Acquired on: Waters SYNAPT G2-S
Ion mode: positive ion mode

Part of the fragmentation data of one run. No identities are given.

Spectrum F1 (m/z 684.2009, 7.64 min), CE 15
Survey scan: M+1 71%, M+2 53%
ProductMz | Rel. Int.
341.0166 | 10000
429.0844 | 5342
207.0321 | 4512
221.0840 | 4219
147.0673 | 3379
355.0692 | 2883
342.0188 | 2808
266.9975 | 2629
430.0853 | 2347
281.0519 | 2080

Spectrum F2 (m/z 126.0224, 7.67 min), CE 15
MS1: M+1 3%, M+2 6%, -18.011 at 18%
ProductMz | Rel. Int.
126.0253 | 10000
108.9934 | 9546

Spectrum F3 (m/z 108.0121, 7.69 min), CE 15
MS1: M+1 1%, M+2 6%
ProductMz | Rel. Int.
108.0701 | 10000

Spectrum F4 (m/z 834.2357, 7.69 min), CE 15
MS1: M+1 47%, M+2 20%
ProductMz | Rel. Int.
356.0694 | 10000
281.0516 | 6440
355.0714 | 6250
355.0635 | 5718
357.0649 | 5342
222.0883 | 4419
221.0834 | 3733
283.0464 | 3723
343.0176 | 3521
342.0100 | 3018

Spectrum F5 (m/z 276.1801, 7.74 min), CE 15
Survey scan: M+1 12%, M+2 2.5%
ProductMz | Rel. Int.
201.0447 | 10000
115.0765 | 2949
254.9359 | 1910
110.0853 | 1824
100.0899 | 1765
187.0763 | 1708
199.8790 | 1708
189.1139 | 1562
172.9230 | 1533
125.0566 | 1505

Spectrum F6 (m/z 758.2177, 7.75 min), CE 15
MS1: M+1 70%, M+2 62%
ProductMz | Rel. Int.
281.0495 | 10000
341.0142 | 3440
221.0851 | 3337
341.0229 | 2915
282.0510 | 2854
147.0676 | 2639
429.0881 | 2302
207.0318 | 1989
355.0706 | 1718
415.0327 | 1630

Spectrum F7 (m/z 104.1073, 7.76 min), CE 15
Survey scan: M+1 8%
ProductMz | Rel. Int.
104.1084 | 10000
104.1041 | 3220

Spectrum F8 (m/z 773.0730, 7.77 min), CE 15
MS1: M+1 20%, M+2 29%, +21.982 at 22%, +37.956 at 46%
ProductMz | Rel. Int.
148.0035 | 10000
398.0321 | 4043
273.0193 | 3655
523.0438 | 1700
273.0115 | 1599
400.0264 | 876
525.0389 | 453
399.0339 | 441
275.0190 | 399
448.2643 | 397

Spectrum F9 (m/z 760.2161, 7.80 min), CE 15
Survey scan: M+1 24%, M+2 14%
ProductMz | Rel. Int.
281.0523 | 10000
282.0494 | 5107
221.0822 | 3789
341.0159 | 3186
355.0669 | 2291
416.0392 | 2147
281.0452 | 2112
207.0318 | 1909
342.0144 | 1769
356.0699 | 1744

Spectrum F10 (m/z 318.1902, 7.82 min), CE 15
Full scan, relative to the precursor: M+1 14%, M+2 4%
ProductMz | Rel. Int.
178.2128 | 10000
281.0465 | 9639
138.0218 | 6548
196.0851 | 6548
305.1873 | 6001
197.0444 | 5273
303.2517 | 5093
203.0827 | 4910
145.1053 | 4727
201.1067 | 4546

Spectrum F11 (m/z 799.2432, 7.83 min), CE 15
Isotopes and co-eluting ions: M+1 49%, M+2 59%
ProductMz | Rel. Int.
436.9974 | 10000
523.4708 | 9829
310.9711 | 8457
169.9867 | 7715
387.3801 | 5498
424.9996 | 4968
780.5623 | 4968
351.4232 | 4441
715.4604 | 4441
185.1346 | 4016

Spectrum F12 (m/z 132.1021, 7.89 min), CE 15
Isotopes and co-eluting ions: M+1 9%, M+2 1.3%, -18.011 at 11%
ProductMz | Rel. Int.
132.1016 | 10000
114.0931 | 6924
100.3468 | 3206

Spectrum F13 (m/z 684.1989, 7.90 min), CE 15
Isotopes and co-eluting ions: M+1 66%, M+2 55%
ProductMz | Rel. Int.
341.0175 | 10000
221.0836 | 5415
266.9984 | 5205
207.0316 | 5039
429.0847 | 4419
185.9603 | 3848
355.0682 | 3184
281.0498 | 3047
147.0658 | 2959
684.2010 | 2568

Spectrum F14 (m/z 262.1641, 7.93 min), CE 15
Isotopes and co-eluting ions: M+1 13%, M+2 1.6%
ProductMz | Rel. Int.
122.0717 | 10000
144.0478 | 4993
144.1019 | 2983
262.1637 | 1970
126.0386 | 984
204.1288 | 552
200.0120 | 508
179.0742 | 479
124.1334 | 429
143.0211 | 379

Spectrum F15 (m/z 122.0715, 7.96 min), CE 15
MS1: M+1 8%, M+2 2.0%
ProductMz | Rel. Int.
103.0954 | 10000

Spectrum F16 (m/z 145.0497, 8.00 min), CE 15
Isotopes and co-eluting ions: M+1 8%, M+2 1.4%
ProductMz | Rel. Int.
126.0382 | 10000
113.0305 | 6372
113.0269 | 5415
115.0229 | 4285
128.0479 | 3481
112.0225 | 2936

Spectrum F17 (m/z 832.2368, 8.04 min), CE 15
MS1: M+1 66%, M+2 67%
ProductMz | Rel. Int.
355.0699 | 10000
281.0508 | 6885
221.0845 | 5996
356.0675 | 4250
266.9993 | 3689
341.0202 | 2969
832.2341 | 2551
207.0331 | 2378
222.0838 | 1879
282.0511 | 1864

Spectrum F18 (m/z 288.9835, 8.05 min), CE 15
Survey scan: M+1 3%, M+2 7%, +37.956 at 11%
ProductMz | Rel. Int.
163.9688 | 10000
134.1170 | 2056
257.1551 | 2056
207.0118 | 1827
223.9319 | 1782
260.1210 | 1782
248.9828 | 1416
227.2024 | 1326
134.9435 | 1279
117.9314 | 1234

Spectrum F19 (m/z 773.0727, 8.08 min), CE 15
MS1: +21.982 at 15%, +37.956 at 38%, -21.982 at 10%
ProductMz | Rel. Int.
148.0045 | 10000
273.0181 | 6660
398.0303 | 5835
523.0452 | 2793
400.0302 | 1027
399.0338 | 409
524.0389 | 329
399.0272 | 286
223.2010 | 282
525.0369 | 263

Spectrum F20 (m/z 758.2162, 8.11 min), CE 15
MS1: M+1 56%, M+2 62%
ProductMz | Rel. Int.
281.0507 | 10000
341.0121 | 2373
282.0501 | 2295
283.0486 | 1879
221.0821 | 1873
355.0682 | 1805
147.0654 | 1699
415.0361 | 1559
266.9985 | 1329
184.0724 | 1294

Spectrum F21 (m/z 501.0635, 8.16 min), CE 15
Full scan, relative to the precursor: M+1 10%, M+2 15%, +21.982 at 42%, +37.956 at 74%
ProductMz | Rel. Int.
126.0223 | 10000
108.0121 | 992
128.0185 | 683
281.0516 | 229
251.0347 | 206

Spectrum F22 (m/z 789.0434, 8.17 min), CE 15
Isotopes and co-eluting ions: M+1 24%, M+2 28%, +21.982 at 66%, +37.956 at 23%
ProductMz | Rel. Int.
163.9774 | 10000
288.9897 | 6372
413.9958 | 6060
539.0207 | 2483
414.0116 | 2396
288.9796 | 2157
273.0175 | 977
165.9755 | 940
789.0441 | 919
664.0235 | 880

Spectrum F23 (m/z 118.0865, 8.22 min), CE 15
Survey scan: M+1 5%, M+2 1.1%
ProductMz | Rel. Int.
118.0884 | 10000
118.0846 | 5459
102.0891 | 3008

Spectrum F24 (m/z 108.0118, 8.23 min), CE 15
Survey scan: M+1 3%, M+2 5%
ProductMz | Rel. Int.
101.2995 | 10000

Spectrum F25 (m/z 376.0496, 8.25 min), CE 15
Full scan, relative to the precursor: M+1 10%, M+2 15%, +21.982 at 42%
ProductMz | Rel. Int.
126.0230 | 10000
108.0092 | 1337
127.0305 | 1145
189.1265 | 1063
159.0656 | 981
327.9579 | 981
133.0642 | 920
321.2617 | 920
343.1401 | 920
129.0554 | 839

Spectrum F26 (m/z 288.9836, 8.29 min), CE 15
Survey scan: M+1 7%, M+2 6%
ProductMz | Rel. Int.
163.9697 | 10000
143.0601 | 1182
188.1080 | 1182
181.9806 | 1143
161.0709 | 853
164.9720 | 833
165.9656 | 814
222.9365 | 814
272.1647 | 601
271.9591 | 562

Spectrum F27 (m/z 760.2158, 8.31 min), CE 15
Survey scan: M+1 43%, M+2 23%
ProductMz | Rel. Int.
281.0490 | 10000
341.0178 | 7495
282.0515 | 7017
221.0847 | 6768
342.0163 | 4497
283.0518 | 4241
207.0342 | 3777
430.0908 | 3154
355.0714 | 2966
326.9666 | 2771

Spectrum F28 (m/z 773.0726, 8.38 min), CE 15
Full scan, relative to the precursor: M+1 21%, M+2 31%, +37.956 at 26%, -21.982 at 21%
ProductMz | Rel. Int.
148.0038 | 10000
273.0167 | 5830
398.0323 | 5732
523.0471 | 956
149.0062 | 827
525.0439 | 742
399.0266 | 689
523.0381 | 665
524.0477 | 481
274.0192 | 390

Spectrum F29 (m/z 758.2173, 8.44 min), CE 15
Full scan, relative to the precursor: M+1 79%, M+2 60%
ProductMz | Rel. Int.
281.0506 | 10000
341.0176 | 5098
147.0653 | 2571
221.0838 | 2375
282.0511 | 2360
429.0869 | 2310
207.0326 | 1779
266.9999 | 1582
355.0706 | 1411
326.9641 | 1247

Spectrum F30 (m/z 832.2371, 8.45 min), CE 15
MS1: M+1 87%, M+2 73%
ProductMz | Rel. Int.
355.0690 | 10000
281.0509 | 8154
221.0852 | 5508
266.9998 | 3223
356.0693 | 2260
341.0170 | 2041
429.0830 | 1904
147.0659 | 1503
832.2421 | 1382
282.0480 | 1364

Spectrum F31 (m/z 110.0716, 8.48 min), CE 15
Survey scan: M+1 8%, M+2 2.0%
ProductMz | Rel. Int.
107.1302 | 10000

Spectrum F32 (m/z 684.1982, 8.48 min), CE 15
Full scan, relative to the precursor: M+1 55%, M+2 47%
ProductMz | Rel. Int.
341.0169 | 10000
221.0835 | 5498
355.0675 | 5068
147.0665 | 3828
266.9998 | 3589
342.0165 | 3486
207.0301 | 3433
429.0888 | 3223
281.0503 | 2798
431.0886 | 2206

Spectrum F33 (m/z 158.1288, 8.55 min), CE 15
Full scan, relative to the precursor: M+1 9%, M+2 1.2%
ProductMz | Rel. Int.
104.0502 | 10000

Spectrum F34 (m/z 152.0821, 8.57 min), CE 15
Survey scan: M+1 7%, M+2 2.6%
ProductMz | Rel. Int.
108.0163 | 10000

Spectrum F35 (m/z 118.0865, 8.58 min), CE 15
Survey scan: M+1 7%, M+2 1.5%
ProductMz | Rel. Int.
118.0888 | 10000

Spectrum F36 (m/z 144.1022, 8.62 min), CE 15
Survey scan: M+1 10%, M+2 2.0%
ProductMz | Rel. Int.
144.1036 | 10000
117.0684 | 3442

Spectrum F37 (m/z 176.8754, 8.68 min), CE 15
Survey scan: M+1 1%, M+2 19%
ProductMz | Rel. Int.
125.8978 | 10000
154.8620 | 8159
133.8615 | 7832
151.1201 | 7632
122.8819 | 7300
116.9324 | 6841
122.0041 | 6841
139.1107 | 6841
162.0927 | 6841
168.8168 | 6841

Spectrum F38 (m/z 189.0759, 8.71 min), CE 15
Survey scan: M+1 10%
ProductMz | Rel. Int.
152.0256 | 10000
174.1312 | 5776
147.1026 | 3381
176.1063 | 3098
178.1222 | 2367
157.0872 | 2253
175.0943 | 2253
181.7869 | 2253

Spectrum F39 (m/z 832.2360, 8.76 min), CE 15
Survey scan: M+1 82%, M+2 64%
ProductMz | Rel. Int.
355.0683 | 10000
221.0849 | 4192
267.0010 | 3083
356.0708 | 2681
281.0529 | 2133
326.9654 | 1460
415.0325 | 1414
282.0526 | 1306
207.0338 | 1237
281.0450 | 1191

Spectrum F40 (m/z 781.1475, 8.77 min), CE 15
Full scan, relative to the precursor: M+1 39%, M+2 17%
ProductMz | Rel. Int.
781.1469 | 10000
176.8762 | 5869
178.8709 | 1481
594.6113 | 913
616.6879 | 883
593.5034 | 794
492.7099 | 781
726.8176 | 743
456.7069 | 654
613.2457 | 653

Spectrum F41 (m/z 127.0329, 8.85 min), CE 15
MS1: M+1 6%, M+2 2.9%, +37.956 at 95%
ProductMz | Rel. Int.
127.0328 | 10000
100.7597 | 3086

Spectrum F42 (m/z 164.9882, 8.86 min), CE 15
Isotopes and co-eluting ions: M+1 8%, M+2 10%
ProductMz | Rel. Int.
152.0067 | 10000
150.9948 | 5771

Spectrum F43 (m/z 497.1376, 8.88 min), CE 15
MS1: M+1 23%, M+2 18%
ProductMz | Rel. Int.
268.0506 | 10000
164.9888 | 2708
186.1062 | 2448
180.9836 | 1355
194.0156 | 925
269.0556 | 807
224.0598 | 731
208.9781 | 673
270.0536 | 612
270.0463 | 578

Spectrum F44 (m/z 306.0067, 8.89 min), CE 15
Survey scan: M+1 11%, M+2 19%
ProductMz | Rel. Int.
184.0894 | 10000
213.2406 | 8599
170.0844 | 4968
231.9725 | 3630
160.1966 | 2421
113.1088 | 2102
130.0667 | 2039
242.1175 | 1720
150.8396 | 1643
214.1837 | 1592

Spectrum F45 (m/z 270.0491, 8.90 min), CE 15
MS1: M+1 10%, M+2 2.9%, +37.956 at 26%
ProductMz | Rel. Int.
157.0933 | 10000
149.1176 | 9739
253.9377 | 9210
180.9468 | 7105
148.0769 | 6845
162.9620 | 6845
200.0790 | 6845
230.2894 | 5529
196.0132 | 5265
256.1216 | 5265

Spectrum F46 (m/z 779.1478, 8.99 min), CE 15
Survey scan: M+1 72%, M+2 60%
ProductMz | Rel. Int.
779.1394 | 10000
779.1580 | 9189
176.8759 | 7134
592.6055 | 3752
178.8754 | 1371
594.6068 | 1235
732.2824 | 767
456.6883 | 543
457.1728 | 511
634.0073 | 511

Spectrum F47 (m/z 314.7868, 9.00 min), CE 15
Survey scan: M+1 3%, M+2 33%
ProductMz | Rel. Int.
176.8763 | 10000
178.8739 | 1653
182.1705 | 315
287.2208 | 307
110.0697 | 267
203.0704 | 251
191.1073 | 243
156.1000 | 235
189.0558 | 235
180.8754 | 226

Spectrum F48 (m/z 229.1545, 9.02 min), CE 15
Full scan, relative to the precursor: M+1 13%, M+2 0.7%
ProductMz | Rel. Int.
127.0335 | 10000
229.1551 | 5742
142.0866 | 5073
100.0224 | 1624
143.0270 | 978
186.1076 | 721
129.0281 | 510
161.0462 | 474
112.9452 | 450
114.0916 | 426

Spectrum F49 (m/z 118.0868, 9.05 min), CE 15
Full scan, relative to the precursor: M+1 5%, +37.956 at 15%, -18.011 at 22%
ProductMz | Rel. Int.
118.0861 | 10000
118.2436 | 4773

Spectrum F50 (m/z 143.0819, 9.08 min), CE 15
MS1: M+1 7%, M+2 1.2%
ProductMz | Rel. Int.
143.0814 | 10000
102.9876 | 1830
128.8951 | 1830
116.9496 | 1765
101.0202 | 1635
108.9924 | 1632
129.1331 | 1438
101.8743 | 1372
101.0702 | 1111

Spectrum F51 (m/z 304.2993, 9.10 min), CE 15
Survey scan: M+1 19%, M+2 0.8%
ProductMz | Rel. Int.
212.2379 | 10000
304.2990 | 7515
189.1261 | 1821
213.2406 | 1646
188.9531 | 1555
119.0727 | 1517
125.0586 | 1366
206.1152 | 1366
250.9678 | 1366
198.7872 | 1176

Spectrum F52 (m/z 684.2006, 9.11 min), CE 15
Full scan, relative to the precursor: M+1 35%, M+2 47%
ProductMz | Rel. Int.
341.0164 | 10000
207.0328 | 5200
429.0873 | 4829
266.9993 | 4639
221.0838 | 4375
355.0679 | 3733
342.0191 | 3706
343.0175 | 2893
147.0669 | 2063
281.0493 | 1830

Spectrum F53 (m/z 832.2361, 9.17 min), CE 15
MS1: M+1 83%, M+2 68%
ProductMz | Rel. Int.
355.0683 | 10000
281.0506 | 7026
221.0840 | 5366
356.0703 | 2800
341.0156 | 2358
266.9987 | 2330
357.0657 | 1890
415.0345 | 1324
326.9653 | 1254
400.9826 | 1200

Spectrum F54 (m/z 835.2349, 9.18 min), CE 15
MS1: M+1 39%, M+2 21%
ProductMz | Rel. Int.
357.0691 | 10000
221.0832 | 7065
355.0661 | 5830
283.0448 | 5264
147.0655 | 4910
267.0013 | 4575
356.0685 | 4187
341.0174 | 3108
590.6191 | 2871
356.0775 | 2610

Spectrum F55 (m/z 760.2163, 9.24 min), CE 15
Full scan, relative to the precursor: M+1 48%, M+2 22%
ProductMz | Rel. Int.
281.0510 | 10000
282.0511 | 4966
342.0170 | 4153
283.0490 | 4038
341.0174 | 3328
147.0660 | 2966
207.0312 | 2832
343.0128 | 2725
760.2203 | 2219
326.9636 | 2114

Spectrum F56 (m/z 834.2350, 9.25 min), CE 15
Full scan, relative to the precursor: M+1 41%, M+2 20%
ProductMz | Rel. Int.
281.0493 | 10000
355.0691 | 8872
357.0670 | 7827
356.0697 | 5273
221.0832 | 5132
341.0153 | 4280
222.0871 | 2986
282.0517 | 2827
267.9983 | 2595
834.2379 | 2515

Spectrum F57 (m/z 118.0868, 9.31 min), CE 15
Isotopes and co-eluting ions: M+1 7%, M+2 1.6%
ProductMz | Rel. Int.
118.0886 | 10000

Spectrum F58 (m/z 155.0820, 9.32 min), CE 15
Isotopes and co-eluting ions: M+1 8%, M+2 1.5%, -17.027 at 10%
ProductMz | Rel. Int.
155.0823 | 10000
109.0759 | 8511
110.0851 | 5215
110.0809 | 2754
136.0206 | 2266
111.0883 | 1719
111.0573 | 1562

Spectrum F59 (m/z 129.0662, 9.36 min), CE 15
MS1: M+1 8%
ProductMz | Rel. Int.
129.0683 | 10000
100.0399 | 8369
100.1158 | 4014
104.1096 | 2856

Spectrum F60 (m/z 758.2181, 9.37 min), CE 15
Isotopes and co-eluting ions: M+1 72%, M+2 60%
ProductMz | Rel. Int.
281.0512 | 10000
341.0173 | 5342
221.0837 | 2310
355.0692 | 1965
147.0655 | 1787
429.0867 | 1785
207.0323 | 1774
282.0533 | 1631
503.1068 | 1508
342.0170 | 1498

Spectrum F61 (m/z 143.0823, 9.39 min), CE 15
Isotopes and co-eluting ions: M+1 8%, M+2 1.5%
ProductMz | Rel. Int.
143.0824 | 10000
123.0528 | 6665

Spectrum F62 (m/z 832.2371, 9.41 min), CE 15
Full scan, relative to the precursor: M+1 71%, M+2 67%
ProductMz | Rel. Int.
355.0689 | 10000
281.0504 | 8237
221.0832 | 6592
266.9984 | 4285
207.0325 | 2362
341.0148 | 2332
147.0674 | 2310
357.0690 | 2266
832.2344 | 2053
356.0659 | 2052

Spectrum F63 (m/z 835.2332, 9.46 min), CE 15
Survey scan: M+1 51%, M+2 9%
ProductMz | Rel. Int.
281.0516 | 10000
221.0850 | 8081
355.0669 | 6187
357.0661 | 5220
356.0706 | 4531
283.0475 | 4338
207.0318 | 4272
341.0170 | 3848
355.0752 | 3506
222.0843 | 2998

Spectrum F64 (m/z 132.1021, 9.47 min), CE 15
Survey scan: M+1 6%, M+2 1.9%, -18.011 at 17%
ProductMz | Rel. Int.
107.0588 | 10000
105.9113 | 6045

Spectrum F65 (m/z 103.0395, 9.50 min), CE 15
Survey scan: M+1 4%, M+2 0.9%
ProductMz | Rel. Int.
102.0936 | 10000

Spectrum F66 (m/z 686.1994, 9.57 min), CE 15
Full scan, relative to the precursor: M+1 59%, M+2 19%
ProductMz | Rel. Int.
343.0130 | 10000
341.0156 | 7998
431.0818 | 5493
341.0216 | 4941
147.0630 | 3506
357.0667 | 3303
342.0180 | 3120
431.0904 | 3115
356.0671 | 3057
208.7939 | 2905

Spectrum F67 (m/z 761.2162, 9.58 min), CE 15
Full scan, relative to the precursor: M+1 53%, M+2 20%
ProductMz | Rel. Int.
283.0478 | 10000
281.0521 | 8569
342.0184 | 4744
341.0180 | 4434
282.0504 | 3967
148.0711 | 3057
147.0674 | 2883
223.0795 | 2356
221.0852 | 2283
149.0440 | 2064

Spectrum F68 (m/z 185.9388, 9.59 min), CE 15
ProductMz | Rel. Int.
173.4493 | 10000

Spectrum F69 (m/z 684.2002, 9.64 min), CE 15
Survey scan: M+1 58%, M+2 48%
ProductMz | Rel. Int.
341.0166 | 10000
429.0855 | 6099
342.0189 | 3999
207.0321 | 3975
266.9986 | 3970
281.0495 | 3967
147.0666 | 3398
355.0715 | 3020
221.0847 | 1854
343.0176 | 1801

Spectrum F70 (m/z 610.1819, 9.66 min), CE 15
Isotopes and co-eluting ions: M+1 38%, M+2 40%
ProductMz | Rel. Int.
355.0675 | 10000
267.0012 | 5547
281.0510 | 5449
221.0863 | 4050
400.9875 | 3467
356.0646 | 2793
268.0044 | 2479
221.0801 | 2347
147.0643 | 2030
174.1858 | 1525

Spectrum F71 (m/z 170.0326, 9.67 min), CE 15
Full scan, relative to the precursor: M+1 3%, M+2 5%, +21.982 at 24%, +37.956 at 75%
ProductMz | Rel. Int.
137.8736 | 10000
137.9184 | 3027
130.0654 | 2500
151.0413 | 1974

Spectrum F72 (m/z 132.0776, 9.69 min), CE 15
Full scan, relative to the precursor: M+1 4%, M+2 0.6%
ProductMz | Rel. Int.
113.0009 | 10000
132.0751 | 9360
127.1210 | 8403
132.0789 | 6309
114.0604 | 5171
112.9660 | 4685
121.0302 | 4685
104.1299 | 3069
124.8522 | 3069

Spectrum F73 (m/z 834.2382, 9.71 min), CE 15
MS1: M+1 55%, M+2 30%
ProductMz | Rel. Int.
281.0505 | 10000
355.0692 | 9849
356.0706 | 9136
282.0517 | 5996
207.0315 | 3821
221.0875 | 3772
266.9999 | 3494
357.0670 | 3354
834.2343 | 3347
268.9958 | 2935

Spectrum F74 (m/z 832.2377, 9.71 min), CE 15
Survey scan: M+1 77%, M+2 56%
ProductMz | Rel. Int.
355.0703 | 10000
281.0480 | 6694
221.0849 | 5225
356.0696 | 4663
281.0546 | 4636
266.9969 | 3206
341.0186 | 2622
429.0923 | 1897
147.0662 | 1721
357.0641 | 1571

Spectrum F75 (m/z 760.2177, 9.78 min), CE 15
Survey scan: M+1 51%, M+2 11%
ProductMz | Rel. Int.
281.0507 | 10000
282.0533 | 3577
341.0164 | 3093
342.0176 | 2788
283.0471 | 2712
147.0667 | 2627
221.0832 | 2617
355.0672 | 1832
282.0453 | 1775
356.0719 | 1680

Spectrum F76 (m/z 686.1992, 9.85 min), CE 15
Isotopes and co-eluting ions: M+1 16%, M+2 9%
ProductMz | Rel. Int.
341.0170 | 10000
343.0150 | 7676
342.0182 | 5469
207.0306 | 5049
431.0829 | 4968
147.0662 | 4062
355.0699 | 3926
281.0492 | 3560
221.0844 | 3445
266.9991 | 3354

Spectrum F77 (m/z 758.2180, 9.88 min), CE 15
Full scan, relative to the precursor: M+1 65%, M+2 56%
ProductMz | Rel. Int.
281.0509 | 10000
341.0175 | 3506
221.0846 | 2600
147.0656 | 2522
282.0518 | 2308
207.0315 | 2080
355.0690 | 1443
415.0360 | 1370
429.0856 | 1338
283.0499 | 1298

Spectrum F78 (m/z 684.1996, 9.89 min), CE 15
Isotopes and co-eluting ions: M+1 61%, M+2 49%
ProductMz | Rel. Int.
341.0161 | 10000
355.0685 | 4321
221.0849 | 3931
429.0867 | 3740
266.9981 | 3550
281.0507 | 2939
207.0321 | 2869
147.0653 | 2642
430.0876 | 2524
343.0129 | 1515

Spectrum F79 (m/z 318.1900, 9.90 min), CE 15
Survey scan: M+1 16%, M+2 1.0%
ProductMz | Rel. Int.
318.1883 | 10000
147.0901 | 7388
241.1062 | 6689
145.1000 | 6548
151.0987 | 6270
281.0487 | 5576
223.0851 | 5015
121.0763 | 4878
162.1124 | 4878
139.0746 | 4739

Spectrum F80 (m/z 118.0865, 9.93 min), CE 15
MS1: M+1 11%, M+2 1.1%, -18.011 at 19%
ProductMz | Rel. Int.
118.0870 | 10000
116.8534 | 2830

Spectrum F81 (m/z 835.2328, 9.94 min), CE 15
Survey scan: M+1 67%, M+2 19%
ProductMz | Rel. Int.
356.0691 | 10000
355.0706 | 7983
281.0493 | 6890
357.0708 | 6548
283.0480 | 5869
341.0163 | 5146
343.0139 | 4089
222.0825 | 3545
221.0855 | 3406
282.0551 | 3403

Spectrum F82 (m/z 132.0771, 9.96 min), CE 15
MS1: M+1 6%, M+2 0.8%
ProductMz | Rel. Int.
115.1086 | 10000
128.1048 | 8335
127.1679 | 5000
127.8788 | 4666
104.0305 | 3777
102.1399 | 3555
116.9333 | 3445
119.8813 | 3000
114.0225 | 2778
115.9516 | 2666

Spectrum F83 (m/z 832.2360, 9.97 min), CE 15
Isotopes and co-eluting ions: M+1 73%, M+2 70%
ProductMz | Rel. Int.
355.0692 | 10000
281.0507 | 8115
221.0845 | 4741
356.0670 | 3804
266.9977 | 3044
341.0178 | 3022
222.0863 | 1616
207.0316 | 1595
282.0524 | 1490
326.9647 | 1453

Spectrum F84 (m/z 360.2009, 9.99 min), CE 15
ProductMz | Rel. Int.
360.1976 | 10000
268.2991 | 5430
135.0830 | 4673
139.0758 | 4438
191.0449 | 4412
342.0186 | 3728
111.0807 | 3076
178.1451 | 2959
263.1085 | 2959
108.0508 | 2544

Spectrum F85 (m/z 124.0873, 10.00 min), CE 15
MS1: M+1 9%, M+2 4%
ProductMz | Rel. Int.
109.0609 | 10000

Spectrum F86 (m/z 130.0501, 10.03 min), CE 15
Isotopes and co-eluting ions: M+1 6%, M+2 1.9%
ProductMz | Rel. Int.
130.0503 | 10000
122.7699 | 4583
114.0882 | 3958

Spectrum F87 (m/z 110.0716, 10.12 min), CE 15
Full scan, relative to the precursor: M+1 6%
ProductMz | Rel. Int.
109.4902 | 10000
110.0729 | 8867

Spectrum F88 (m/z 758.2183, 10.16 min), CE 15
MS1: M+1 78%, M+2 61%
ProductMz | Rel. Int.
281.0499 | 10000
341.0168 | 4719
221.0848 | 3550
282.0514 | 3298
147.0657 | 2581
207.0329 | 2505
355.0679 | 2379
429.0850 | 1875
283.0483 | 1705
266.9979 | 1415

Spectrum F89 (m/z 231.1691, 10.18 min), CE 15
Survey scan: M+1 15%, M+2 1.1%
ProductMz | Rel. Int.
143.0897 | 10000
231.1656 | 5410
151.8643 | 4414
144.1380 | 3494
130.0857 | 2263
142.0857 | 1895
130.0899 | 1835
198.9180 | 1635
201.0454 | 1599
216.1008 | 1569

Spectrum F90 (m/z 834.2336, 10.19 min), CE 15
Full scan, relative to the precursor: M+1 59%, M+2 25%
ProductMz | Rel. Int.
356.0679 | 10000
281.0510 | 8184
221.0841 | 7769
355.0721 | 6680
357.0655 | 4429
283.0475 | 3928
222.0865 | 3901
207.0326 | 3884
355.0645 | 3748
266.9989 | 3154

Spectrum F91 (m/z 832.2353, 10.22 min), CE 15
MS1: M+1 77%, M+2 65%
ProductMz | Rel. Int.
355.0684 | 10000
281.0504 | 8218
221.0834 | 5063
341.0173 | 3411
356.0703 | 2839
147.0661 | 2260
282.0511 | 1930
267.0007 | 1876
266.9948 | 1475
832.2311 | 1432

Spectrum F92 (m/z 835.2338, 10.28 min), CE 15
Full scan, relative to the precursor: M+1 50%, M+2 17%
ProductMz | Rel. Int.
281.0510 | 10000
355.0709 | 9854
357.0646 | 7817
343.0156 | 6035
835.2306 | 5254
221.0842 | 5083
356.0652 | 4822
266.9975 | 4587
341.0196 | 4143
207.0291 | 3225

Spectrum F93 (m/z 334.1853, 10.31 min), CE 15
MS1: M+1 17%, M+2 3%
ProductMz | Rel. Int.
109.0650 | 10000
137.0591 | 5435
334.1836 | 3999
144.1017 | 1599
144.1060 | 1262
241.2691 | 1046
110.0686 | 1023
155.0702 | 997
127.0768 | 978
134.1005 | 880

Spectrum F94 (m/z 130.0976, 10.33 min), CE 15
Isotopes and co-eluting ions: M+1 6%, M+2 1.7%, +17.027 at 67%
ProductMz | Rel. Int.
109.2960 | 10000

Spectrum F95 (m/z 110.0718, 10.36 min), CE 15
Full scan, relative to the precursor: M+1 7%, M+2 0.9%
ProductMz | Rel. Int.
105.2376 | 10000
110.0713 | 7603

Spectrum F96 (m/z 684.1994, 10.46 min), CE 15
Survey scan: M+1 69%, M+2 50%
ProductMz | Rel. Int.
341.0170 | 10000
429.0868 | 7256
221.0838 | 5068
342.0174 | 4595
266.9990 | 3691
207.0323 | 3467
430.0874 | 2690
355.0673 | 2325
281.0511 | 2263
147.0660 | 1871

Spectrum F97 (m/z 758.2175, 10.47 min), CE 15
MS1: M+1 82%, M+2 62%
ProductMz | Rel. Int.
281.0504 | 10000
341.0162 | 3665
221.0844 | 2891
147.0656 | 2622
207.0324 | 2435
282.0499 | 2384
415.0359 | 1915
355.0665 | 1830
326.9639 | 1754
342.0179 | 1602

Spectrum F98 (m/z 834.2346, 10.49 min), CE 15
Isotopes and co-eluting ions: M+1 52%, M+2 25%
ProductMz | Rel. Int.
355.0686 | 10000
281.0521 | 7598
221.0845 | 7588
834.2369 | 5137
356.0669 | 3972
266.9991 | 2937
282.0490 | 2908
357.0715 | 2705
207.0319 | 2551
357.0609 | 2455

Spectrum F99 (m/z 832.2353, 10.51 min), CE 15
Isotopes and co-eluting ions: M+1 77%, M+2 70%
ProductMz | Rel. Int.
355.0681 | 10000
281.0500 | 7534
221.0847 | 3877
341.0172 | 2939
356.0674 | 2571
282.0529 | 2190
266.9987 | 2117
147.0654 | 1941
207.0313 | 1558
832.2428 | 1274

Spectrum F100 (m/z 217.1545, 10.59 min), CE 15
ProductMz | Rel. Int.
217.1553 | 10000
114.1280 | 6255
130.0840 | 5991
134.0967 | 4260
160.1146 | 3860
161.0695 | 3860
109.0675 | 3196
145.0636 | 3062
147.0801 | 3062
176.1062 | 3062

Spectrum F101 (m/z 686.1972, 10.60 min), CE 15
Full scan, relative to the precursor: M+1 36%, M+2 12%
ProductMz | Rel. Int.
342.0160 | 10000
221.0833 | 8613
343.0128 | 8047
341.0112 | 7881
341.0220 | 6621
355.0679 | 5767
147.0656 | 5742
207.0324 | 5586
356.0674 | 4534
430.0816 | 4111

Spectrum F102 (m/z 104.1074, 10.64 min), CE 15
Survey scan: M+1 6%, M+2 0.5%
ProductMz | Rel. Int.
104.1073 | 10000

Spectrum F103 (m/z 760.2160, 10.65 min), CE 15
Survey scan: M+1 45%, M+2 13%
ProductMz | Rel. Int.
281.0503 | 10000
282.0488 | 5913
341.0153 | 4719
283.0483 | 4714
221.0854 | 3435
355.0688 | 3125
760.2175 | 3081
147.0659 | 2695
342.0182 | 1981
356.0685 | 1794

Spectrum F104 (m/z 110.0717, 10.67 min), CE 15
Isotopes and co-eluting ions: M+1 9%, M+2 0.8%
ProductMz | Rel. Int.
104.1073 | 10000

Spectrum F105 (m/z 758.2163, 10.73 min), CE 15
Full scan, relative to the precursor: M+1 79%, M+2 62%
ProductMz | Rel. Int.
281.0504 | 10000
221.0846 | 3052
341.0161 | 3000
147.0655 | 2289
326.9658 | 2146
282.0500 | 1927
429.0858 | 1896
207.0327 | 1835
283.0444 | 1137
503.1048 | 1094

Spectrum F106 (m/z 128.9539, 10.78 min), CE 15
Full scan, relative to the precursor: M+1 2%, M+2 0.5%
ProductMz | Rel. Int.
112.0988 | 10000

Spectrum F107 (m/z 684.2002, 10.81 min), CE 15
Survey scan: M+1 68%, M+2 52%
ProductMz | Rel. Int.
341.0171 | 10000
429.0886 | 6528
207.0323 | 5410
221.0833 | 3845
355.0718 | 3157
400.9832 | 2852
342.0187 | 2788
266.9998 | 2588
281.0489 | 2438
430.0899 | 2155

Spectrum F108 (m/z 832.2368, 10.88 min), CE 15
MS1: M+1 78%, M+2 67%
ProductMz | Rel. Int.
355.0677 | 10000
281.0502 | 6533
356.0709 | 2433
221.0869 | 2347
266.9998 | 2340
341.0153 | 1945
357.0680 | 1794
282.0508 | 1677
221.0811 | 1592
207.0324 | 1478

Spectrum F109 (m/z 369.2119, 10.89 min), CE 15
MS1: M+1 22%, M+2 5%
ProductMz | Rel. Int.
241.1542 | 10000
369.2120 | 8462
324.1889 | 3579
352.1868 | 1110
267.0029 | 933
268.2653 | 711
242.1567 | 643
196.0964 | 563
325.1934 | 493
353.1857 | 477

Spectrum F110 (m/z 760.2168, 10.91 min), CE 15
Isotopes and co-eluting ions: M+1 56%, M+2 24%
ProductMz | Rel. Int.
281.0506 | 10000
282.0514 | 7163
283.0489 | 6333
221.0845 | 6035
342.0165 | 4636
343.0164 | 4136
147.0663 | 4126
341.0171 | 3904
207.0294 | 2856
149.0449 | 2014

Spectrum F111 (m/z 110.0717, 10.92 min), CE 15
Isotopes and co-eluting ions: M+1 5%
ProductMz | Rel. Int.
101.0075 | 10000

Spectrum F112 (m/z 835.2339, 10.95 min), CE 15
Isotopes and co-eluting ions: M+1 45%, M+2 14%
ProductMz | Rel. Int.
357.0664 | 10000
355.0682 | 8823
356.0697 | 6484
281.0490 | 5342
283.0493 | 4641
282.0534 | 4045
147.0649 | 4014
268.9965 | 3777
281.0543 | 3672
343.0137 | 3608

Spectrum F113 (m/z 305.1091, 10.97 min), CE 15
ProductMz | Rel. Int.
127.0341 | 10000
164.9191 | 6152
126.0247 | 5659
159.0035 | 4570
185.0977 | 4146
212.2348 | 3503
126.0291 | 3315
218.0760 | 2920
218.0810 | 2881
256.1353 | 2617

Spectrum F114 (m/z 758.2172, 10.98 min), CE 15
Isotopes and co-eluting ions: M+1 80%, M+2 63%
ProductMz | Rel. Int.
281.0500 | 10000
341.0164 | 4155
221.0865 | 2306
147.0659 | 2157
326.9658 | 1829
207.0322 | 1761
282.0488 | 1740
355.0701 | 1719
429.0887 | 1351
503.1060 | 1332

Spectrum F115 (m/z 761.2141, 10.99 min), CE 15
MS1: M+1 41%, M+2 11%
ProductMz | Rel. Int.
281.0516 | 10000
283.0484 | 8833
343.0182 | 7534
282.0497 | 5859
342.0143 | 3936
417.0381 | 3818
147.0668 | 3486
268.9980 | 3367
341.0183 | 3093
221.0826 | 3015

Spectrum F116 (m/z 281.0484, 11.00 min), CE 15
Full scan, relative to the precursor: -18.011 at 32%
ProductMz | Rel. Int.
205.0137 | 10000
266.9972 | 7578
248.9851 | 7168
266.0201 | 6870
239.1622 | 6567
165.1424 | 5962
110.0508 | 5654
145.0499 | 5151
265.0127 | 5151
216.9287 | 4749

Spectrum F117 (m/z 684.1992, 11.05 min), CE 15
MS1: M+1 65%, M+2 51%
ProductMz | Rel. Int.
341.0191 | 10000
207.0318 | 6504
281.0510 | 6187
429.0851 | 5884
221.0851 | 4856
355.0674 | 4756
266.9987 | 4585
147.0666 | 4553
342.0168 | 3489
341.0097 | 3198

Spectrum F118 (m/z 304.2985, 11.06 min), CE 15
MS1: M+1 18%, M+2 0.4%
ProductMz | Rel. Int.
304.2964 | 10000
212.2353 | 8149
185.0943 | 3320
212.2399 | 2737
250.9688 | 2401
213.2409 | 1880
286.1695 | 1699
267.0006 | 1427
268.9774 | 1404
272.1676 | 1404
